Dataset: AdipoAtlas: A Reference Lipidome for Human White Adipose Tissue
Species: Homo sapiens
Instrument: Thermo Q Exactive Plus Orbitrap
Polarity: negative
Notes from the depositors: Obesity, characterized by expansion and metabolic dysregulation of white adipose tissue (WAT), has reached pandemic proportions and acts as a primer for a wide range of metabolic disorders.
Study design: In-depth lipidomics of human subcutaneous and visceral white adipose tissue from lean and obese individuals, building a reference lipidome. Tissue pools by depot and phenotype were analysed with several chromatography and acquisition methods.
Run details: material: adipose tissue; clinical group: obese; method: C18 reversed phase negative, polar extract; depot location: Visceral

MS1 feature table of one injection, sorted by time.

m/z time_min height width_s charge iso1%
323.909 24.54 3.9e4 22 - -
566.903 24.55 1.6e5 23 - -
512.878 24.55 1.5e5 22 - -
502.850 24.55 6.2e4 21 - -
918.806 24.55 3.9e4 17 - -
588.898 24.55 9.7e5 24 - -
605.888 24.55 6.5e4 20 - -
716.840 24.55 5.0e4 18 - -
511.885 24.55 4.3e4 19 - -
662.842 24.55 3.7e4 22 1 51
740.846 24.56 7.6e4 19 - -
808.834 24.56 4.4e4 19 - -
854.830 24.58 5.2e4 21 - -
598.855 24.58 4.1e4 25 - -
650.868 24.59 2.0e5 22 - -
634.891 24.59 9.5e4 22 - -
672.859 24.59 8.8e4 21 - -
786.843 24.59 7.5e4 21 - -
181.976 24.59 4.8e4 6 - -
556.874 24.59 4.5e4 19 - -
776.814 24.60 3.9e4 19 - -
181.976 24.62 4.5e4 10 - -
205.014 24.64 6.3e4 3 - -
117.056 24.64 4.2e4 61 - -
131.035 24.68 4.1e4 60 - -
160.976 24.70 2.3e5 7 - -
451.292 24.71 1.1e5 231 - -
205.014 24.71 8.2e4 4 - -
133.012 24.71 5.8e4 16 - -
160.976 24.76 2.3e5 9 - -
205.014 24.77 7.3e4 4 - -
299.919 24.79 5.8e4 331 - -
138.020 24.80 7.9e4 532 - -
181.976 24.80 4.5e4 5 - -
112.983 24.83 6.1e4 27 - -
160.976 24.89 2.2e5 4 - -
310.931 24.90 4.6e5 25 - -
231.932 24.96 2.1e5 501 - -
250.965 24.97 6.8e4 328 - -
186.982 25.01 6.2e4 257 - -
160.976 25.06 2.1e5 9 - -
181.976 25.10 4.9e4 14 - -
638.824 25.10 4.7e4 26 - -
401.925 25.12 1.1e5 160 - -
522.915 25.12 6.3e4 160 - -
510.881 25.13 5.0e5 160 - -
578.869 25.13 3.9e5 160 - -
391.897 25.14 3.7e4 29 - -
374.907 25.18 5.4e5 165 - -
115.921 25.18 3.5e5 21 - -
228.963 25.18 1.2e5 248 - -
850.819 25.18 6.8e4 55 - -
488.887 25.18 6.4e4 31 - -
101.934 25.18 4.7e4 29 - -
160.976 25.21 2.1e5 4 - -
296.890 25.21 1.3e5 162 - -
502.850 25.22 7.7e4 129 - -
181.976 25.25 5.1e4 8 - -
160.976 25.36 2.2e5 12 - -
181.976 25.36 4.4e4 7 - -
160.976 25.47 2.2e5 11 - -
318.952 25.55 7.8e4 333 - -
673.875 25.57 4.5e4 120 - -
134.865 25.58 1.1e6 50 - -
134.865 25.64 1.2e6 5 - -
458.868 25.64 7.0e4 163 - -
564.936 25.67 4.4e4 145 - -
238.932 25.68 6.4e5 354 - -
157.012 25.68 1.8e5 442 - -
181.976 25.68 4.8e4 16 - -
570.837 25.70 6.2e4 121 - -
714.844 25.73 1.6e5 158 - -
500.853 25.73 1.1e5 157 - -
134.865 25.74 1.2e6 13 - -
205.014 25.75 4.4e4 9 - -
459.884 25.75 4.1e4 104 - -
646.857 25.76 2.5e5 159 - -
160.976 25.76 2.1e5 5 - -
624.861 25.77 4.1e4 140 - -
181.976 25.78 3.9e4 6 - -
772.803 25.84 4.1e4 52 - -
240.929 25.85 2.1e5 351 - -
308.916 25.88 2.7e5 196 - -
322.893 25.88 4.0e4 63 - -
160.976 25.89 2.3e5 9 - -
432.865 25.89 8.8e4 157 - -
265.951 25.91 9.2e4 163 - -
205.014 25.91 5.7e4 11 - -
512.878 25.92 1.7e5 159 - -
568.840 25.92 1.0e5 154 - -
298.887 25.92 9.0e4 159 - -
526.855 25.92 7.6e4 159 - -
636.828 25.92 7.3e4 141 - -
594.843 25.92 6.9e4 159 - -
428.961 25.92 5.8e4 119 - -
390.881 25.92 4.3e4 168 - -
442.894 25.93 5.4e5 162 - -
115.921 25.93 3.4e5 34 - -
782.831 25.93 1.0e5 158 - -
648.853 25.93 8.0e4 159 - -
360.974 25.93 7.5e4 160 - -
364.878 25.94 9.2e4 160 - -
511.885 25.94 5.7e4 53 - -
307.923 25.96 4.9e4 151 - -
386.940 25.97 6.3e4 200 - -
226.963 25.97 5.8e4 123 - -
469.873 25.97 4.5e4 32 - -
662.830 26.06 4.8e4 100 - -
310.931 26.08 6.0e5 67 - -
197.963 26.08 1.1e5 164 - -
556.874 26.08 6.2e4 159 - -
716.840 26.08 5.6e4 63 - -
139.007 26.14 2.9e5 112 - -
434.862 26.16 5.5e4 158 - -
134.865 26.21 1.2e6 27 - -
160.976 26.21 2.2e5 13 - -
704.815 26.21 5.4e4 156 - -
181.976 26.21 4.4e4 24 - -
228.903 26.23 7.8e4 162 - -
292.987 26.24 7.6e4 163 - -
366.875 26.24 6.0e4 157 - -
537.900 26.25 9.5e4 159 - -
181.976 26.28 4.2e4 12 - -
367.906 26.32 3.7e4 46 - -
420.900 26.34 6.0e4 161 - -
115.921 26.35 3.2e5 25 - -
134.865 26.38 1.2e6 9 - -
376.904 26.38 1.8e5 162 - -
306.919 26.39 7.9e5 199 - -
160.976 26.43 2.3e5 4 - -
444.891 26.43 1.8e5 162 - -
160.976 26.46 2.2e5 2 - -
181.976 26.51 4.5e4 51 - -
196.023 26.52 3.9e4 52 - -
469.913 26.53 1.1e5 160 - -
205.014 26.54 4.7e4 31 - -
160.976 26.55 2.3e5 6 - -
102.957 26.57 6.0e5 397 - -
104.954 26.59 2.4e5 358 - -
333.938 26.59 1.6e5 161 - -
443.897 26.59 4.4e4 159 - -
928.835 26.60 6.4e4 116 - -
160.976 26.61 2.1e5 5 - -
205.014 26.66 5.1e4 36 - -
160.976 26.67 2.2e5 5 - -
310.931 26.71 6.9e5 45 - -
146.966 26.71 1.0e5 127 - -
605.888 26.71 7.0e4 154 - -
706.812 26.71 3.8e4 16 - -
496.949 26.72 5.0e4 137 - -
323.909 26.72 4.7e4 77 - -
580.866 26.72 1.3e5 159 - -
170.944 26.72 1.3e5 349 - -
230.900 26.72 5.9e4 123 - -
112.988 26.76 7.0e4 8 - -
119.947 26.78 8.4e4 162 - -
112.983 26.79 6.2e4 8 - -
657.889 26.90 6.7e4 159 - -
310.931 26.91 6.7e5 5 - -
160.976 26.96 2.1e5 8 - -
403.883 26.99 3.8e4 69 - -
160.976 27.05 2.4e5 4 - -
380.863 27.05 3.7e4 19 - -
527.871 27.06 4.2e4 155 - -
156.981 27.07 4.2e4 23 - -
158.976 27.08 5.3e5 26 - -
172.941 27.08 5.9e4 126 - -
160.976 27.10 2.3e5 3 - -
263.877 27.11 1.1e5 155 - -
115.921 27.12 3.6e5 55 - -
436.877 27.13 1.4e5 118 - -
172.958 27.13 4.3e4 11 - -
157.872 27.14 5.1e4 93 - -
155.874 27.17 1.1e5 163 - -
312.876 27.20 4.2e4 19 - -
160.976 27.21 2.1e5 6 - -
244.888 27.21 4.4e4 24 - -
333.898 27.22 9.9e4 240 - -
160.976 27.24 2.3e5 3 - -
265.875 27.25 6.5e4 121 - -
438.874 27.29 5.9e4 90 - -
370.887 27.35 7.1e4 73 - -
356.888 27.35 4.5e4 60 - -
160.976 27.36 2.3e5 8 - -
574.849 27.36 5.5e4 88 - -
504.865 27.41 1.6e5 149 - -
115.921 27.42 3.3e5 5 - -
159.976 27.42 8.4e4 156 - -
590.902 27.42 6.0e4 62 - -
642.836 27.42 4.2e4 43 - -
537.860 27.42 3.9e4 76 - -
180.973 27.42 1.3e6 394 - -
572.852 27.42 1.6e5 117 - -
640.839 27.42 1.2e5 108 - -
401.885 27.42 8.2e4 136 - -
579.872 27.42 4.5e4 6 - -
129.976 27.43 4.2e5 202 - -
375.910 27.43 4.2e4 13 - -
656.885 27.44 5.5e5 160 - -
918.806 27.44 5.0e4 9 - -
463.896 27.44 3.9e4 12 - -
506.861 27.45 6.1e4 102 - -
404.882 27.45 5.9e4 58 - -
996.822 27.45 4.2e4 7 - -
588.898 27.46 1.2e6 160 1 11
724.873 27.46 3.3e5 159 1 14
468.897 27.46 2.5e5 163 1 9
604.872 27.46 2.1e5 154 - -
368.890 27.46 1.9e5 119 - -
792.860 27.46 1.7e5 159 - -
672.859 27.46 1.3e5 35 - -
454.927 27.46 6.6e4 165 - -
335.896 27.46 5.5e4 84 - -
808.834 27.46 5.5e4 7 - -
844.801 27.46 4.6e4 10 - -
876.821 27.46 4.5e4 5 - -
514.893 27.47 1.1e6 88 1 11
650.868 27.47 4.8e5 62 1 11
498.916 27.47 2.6e5 155 1 20
786.843 27.47 1.7e5 12 - -
860.847 27.47 1.1e5 158 - -
854.830 27.47 1.0e5 10 1 26
402.885 27.47 1.0e5 100 - -
702.878 27.47 8.9e4 11 1 23
708.826 27.47 8.3e4 61 - -
776.814 27.47 7.5e4 16 - -
922.818 27.47 7.2e4 10 - -
990.805 27.47 5.7e4 5 - -
730.831 27.47 5.3e4 7 - -
181.976 27.47 4.9e4 10 - -
395.909 27.47 4.8e4 43 - -
582.881 27.48 7.7e5 63 1 9
718.856 27.48 2.8e5 17 1 16
536.884 27.48 2.4e5 161 1 13
400.909 27.48 1.5e5 200 - -
634.891 27.48 1.4e5 160 1 31
352.912 27.48 1.4e5 159 - -
332.922 27.48 1.2e5 340 - -
526.867 27.48 1.2e5 8 - -
594.854 27.48 1.0e5 7 - -
740.846 27.48 7.9e4 8 - -
734.830 27.48 7.3e4 5 - -
264.934 27.48 6.2e4 71 - -
116.986 27.48 4.7e4 6 - -
870.805 27.48 4.6e4 3 - -
406.881 27.48 4.3e4 5 - -
430.928 27.48 3.9e5 160 1 17
566.903 27.48 2.4e5 154 1 20
666.842 27.48 9.8e4 5 - -
128.959 27.48 7.2e4 6 - -
662.842 27.48 6.7e4 9 - -
802.817 27.48 5.5e4 4 - -
770.865 27.48 4.9e4 11 - -
294.953 27.49 1.1e6 7 1 11
159.979 27.49 4.4e5 8 1 16
254.917 27.49 2.4e5 15 - -
322.904 27.49 1.9e5 47 - -
390.892 27.49 1.5e5 21 - -
458.879 27.49 1.2e5 10 - -
284.925 27.49 7.3e4 160 - -
174.952 27.49 6.8e4 7 - -
354.909 27.49 6.0e4 23 - -
363.774 27.49 5.3e4 8 - -
288.900 27.49 4.9e4 6 - -
860.787 27.49 3.9e4 8 - -
446.906 27.50 1.0e6 81 1 8
114.989 27.50 3.4e5 6 1 14
130.984 27.50 3.1e5 7 1 12
138.860 27.50 3.1e5 8 - -
227.967 27.50 2.4e5 6 1 17
186.929 27.50 2.3e5 7 - -
530.867 27.50 1.6e5 5 - -
598.855 27.50 1.6e5 5 - -
462.880 27.50 1.4e5 5 - -
780.826 27.50 1.3e5 3 - -
588.837 27.50 1.2e5 3 - -
216.937 27.50 1.1e5 24 - -
656.825 27.50 9.5e4 4 - -
696.861 27.50 9.1e4 4 - -
164.947 27.50 8.9e4 7 - -
792.800 27.50 6.2e4 3 - -
848.813 27.50 6.0e4 4 - -
396.891 27.50 5.8e4 34 - -
724.813 27.50 5.6e4 4 - -
361.776 27.50 5.1e4 5 - -
764.848 27.50 5.0e4 3 - -
221.801 27.50 4.7e4 15 - -
365.771 27.50 4.6e4 4 - -
379.931 27.50 4.5e4 17 - -
476.921 27.50 4.2e4 5 - -
916.800 27.50 4.1e4 5 - -
334.898 27.50 4.0e4 89 - -
544.909 27.50 4.0e4 4 - -
170.833 27.50 3.8e4 5 - -
136.862 27.51 4.0e5 70 - -
644.851 27.51 3.2e5 3 1 13
492.899 27.51 2.7e5 4 1 17
560.886 27.51 2.4e5 3 - -
712.839 27.51 2.1e5 4 1 20
628.874 27.51 1.6e5 5 1 23
452.862 27.51 1.4e5 4 - -
520.850 27.51 1.3e5 4 - -
394.892 27.51 1.3e5 4 - -
300.902 27.51 1.3e5 116 - -
660.825 27.51 8.7e4 4 - -
174.951 27.51 8.0e4 8 - -
148.950 27.51 7.5e4 23 - -
408.934 27.51 7.0e4 5 - -
718.795 27.51 6.9e4 3 - -
246.936 27.51 5.8e4 6 - -
786.783 27.51 5.4e4 2 - -
300.910 27.51 4.9e4 3 - -
728.813 27.51 4.9e4 4 - -
302.899 27.51 4.7e4 4 - -
164.929 27.51 4.7e4 7 - -
244.948 27.51 4.7e4 7 - -
218.934 27.51 3.9e4 9 - -
576.864 27.52 6.6e5 4 1 10
424.911 27.52 4.5e5 4 1 13
384.875 27.52 2.1e5 4 - -
650.808 27.52 1.3e5 3 - -
592.838 27.52 1.1e5 4 - -
774.809 27.52 1.1e5 3 - -
690.844 27.52 8.3e4 4 - -
498.847 27.52 7.8e4 4 - -
780.766 27.52 7.1e4 4 - -
848.753 27.52 6.4e4 3 - -
842.796 27.52 6.1e4 3 - -
566.834 27.52 6.1e4 5 - -
175.969 27.52 5.3e4 6 - -
430.868 27.52 5.2e4 4 - -
758.832 27.52 5.2e4 3 - -
243.956 27.52 5.1e4 5 - -
368.897 27.52 4.5e4 3 - -
566.843 27.52 4.3e4 3 - -
512.869 27.52 4.2e4 5 - -
167.837 27.52 3.8e4 5 - -
326.905 27.52 3.7e4 5 - -
508.876 27.53 1.1e6 4 1 10
706.822 27.53 2.6e5 4 1 13
316.887 27.53 2.4e5 5 - -
622.857 27.53 1.9e5 3 - -
582.820 27.53 1.8e5 4 - -
238.757 27.53 1.5e5 5 - -
712.778 27.53 1.2e5 3 - -
430.860 27.53 1.0e5 4 - -
259.934 27.53 6.2e4 6 - -
752.814 27.53 5.6e4 3 - -
904.767 27.53 4.8e4 3 - -
362.880 27.53 4.7e4 4 - -
334.893 27.53 4.2e4 9 - -
140.898 27.53 4.1e4 9 - -
236.759 27.54 9.5e5 5 - -
638.834 27.54 6.5e5 5 1 12
272.959 27.54 4.1e5 4 1 24
356.924 27.54 3.9e5 5 1 14
164.842 27.54 3.9e5 2 - -
554.869 27.54 2.4e5 5 1 18
644.791 27.54 2.1e5 5 - -
514.833 27.54 2.0e5 4 - -
456.863 27.54 1.2e5 6 - -
524.850 27.54 1.1e5 4 - -
166.924 27.54 7.8e4 7 - -
842.736 27.54 7.1e4 4 - -
560.827 27.54 6.5e4 3 - -
722.795 27.54 4.9e4 3 - -
650.747 27.54 4.9e4 4 - -
262.930 27.54 4.2e4 3 - -
192.929 27.54 4.2e4 15 - -
470.904 27.54 3.7e4 4 - -
570.847 27.55 1.3e6 6 1 10
134.866 27.55 9.8e5 9 - -
332.660 27.55 4.0e5 5 - -
330.662 27.55 3.7e5 5 - -
486.882 27.55 3.2e5 5 1 18
248.900 27.55 2.9e5 12 - -
446.845 27.55 2.3e5 5 - -
334.658 27.55 2.3e5 5 - -
768.792 27.55 2.2e5 5 1 19
289.937 27.55 1.9e5 7 1 30
172.873 27.55 1.6e5 2 - -
328.665 27.55 1.6e5 6 - -
774.748 27.55 1.3e5 5 - -
278.908 27.55 1.2e5 5 - -
243.947 27.55 1.1e5 10 - -
684.827 27.55 9.7e4 5 - -
836.779 27.55 9.6e4 4 - -
654.808 27.55 8.5e4 6 - -
336.655 27.55 7.9e4 6 - -
972.693 27.55 7.5e4 4 - -
305.926 27.55 7.2e4 6 - -
362.873 27.55 6.5e4 8 - -
419.896 27.55 5.6e4 7 - -
910.724 27.55 5.3e4 2 - -
560.817 27.55 5.1e4 6 - -
746.798 27.55 4.8e4 7 - -
814.785 27.55 4.7e4 4 - -
294.893 27.55 4.6e4 8 - -
280.905 27.55 4.5e4 4 - -
780.705 27.55 4.4e4 7 - -
